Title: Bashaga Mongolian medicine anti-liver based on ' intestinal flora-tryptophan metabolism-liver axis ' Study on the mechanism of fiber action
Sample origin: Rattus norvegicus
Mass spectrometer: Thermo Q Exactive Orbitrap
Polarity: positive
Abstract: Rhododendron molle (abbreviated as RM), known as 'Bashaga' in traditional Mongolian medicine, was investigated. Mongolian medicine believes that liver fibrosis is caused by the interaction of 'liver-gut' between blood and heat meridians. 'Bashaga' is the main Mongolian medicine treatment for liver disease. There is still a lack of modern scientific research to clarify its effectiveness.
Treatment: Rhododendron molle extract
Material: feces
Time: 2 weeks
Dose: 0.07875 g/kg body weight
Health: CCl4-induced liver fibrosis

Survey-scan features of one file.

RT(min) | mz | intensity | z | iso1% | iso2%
2.79 | 318.130 | 2.9e5 | - | - | -
2.79 | 331.198 | 2.8e5 | - | - | -
2.79 | 274.092 | 2.7e5 | - | - | -
2.79 | 285.108 | 2.5e5 | - | - | -
2.79 | 276.144 | 2.5e5 | - | - | -
2.79 | 343.150 | 2.4e5 | - | - | -
2.79 | 125.071 | 2.3e5 | - | - | -
2.83 | 209.129 | 2.3e6 | - | - | -
2.83 | 261.145 | 2.2e6 | - | - | -
2.83 | 147.044 | 2.0e6 | - | - | -
2.83 | 239.139 | 1.8e6 | - | - | -
2.83 | 224.128 | 1.6e6 | - | - | -
2.83 | 294.118 | 1.5e6 | - | - | -
2.83 | 121.065 | 1.5e6 | - | - | -
2.83 | 186.076 | 1.5e6 | - | - | -
2.83 | 119.049 | 1.4e6 | - | - | -
2.83 | 260.197 | 1.4e6 | - | - | -
2.83 | 172.108 | 1.4e6 | - | - | -
2.83 | 159.149 | 1.3e6 | - | - | -
2.83 | 212.092 | 1.3e6 | - | - | -
2.83 | 167.118 | 1.2e6 | - | - | -
2.83 | 190.144 | 1.2e6 | - | - | -
2.83 | 137.108 | 1.2e6 | - | - | -
2.83 | 194.118 | 1.1e6 | - | - | -
2.83 | 229.118 | 1.1e6 | - | - | -
2.83 | 213.124 | 1.1e6 | - | - | -
2.83 | 219.134 | 1.0e6 | - | - | -
2.83 | 300.192 | 9.4e5 | - | - | -
2.83 | 259.129 | 9.3e5 | - | - | -
2.83 | 257.113 | 9.0e5 | - | - | -
2.83 | 342.166 | 8.8e5 | - | - | -
2.83 | 244.202 | 8.6e5 | - | - | -
2.83 | 288.203 | 8.3e5 | - | - | -
2.83 | 126.055 | 8.2e5 | - | - | -
2.83 | 274.140 | 8.2e5 | - | - | -
2.83 | 198.076 | 8.0e5 | - | - | -
2.83 | 151.062 | 7.3e5 | - | - | -
2.83 | 286.140 | 7.3e5 | - | - | -
2.83 | 171.113 | 7.0e5 | - | - | -
2.83 | 285.145 | 7.0e5 | - | - | -
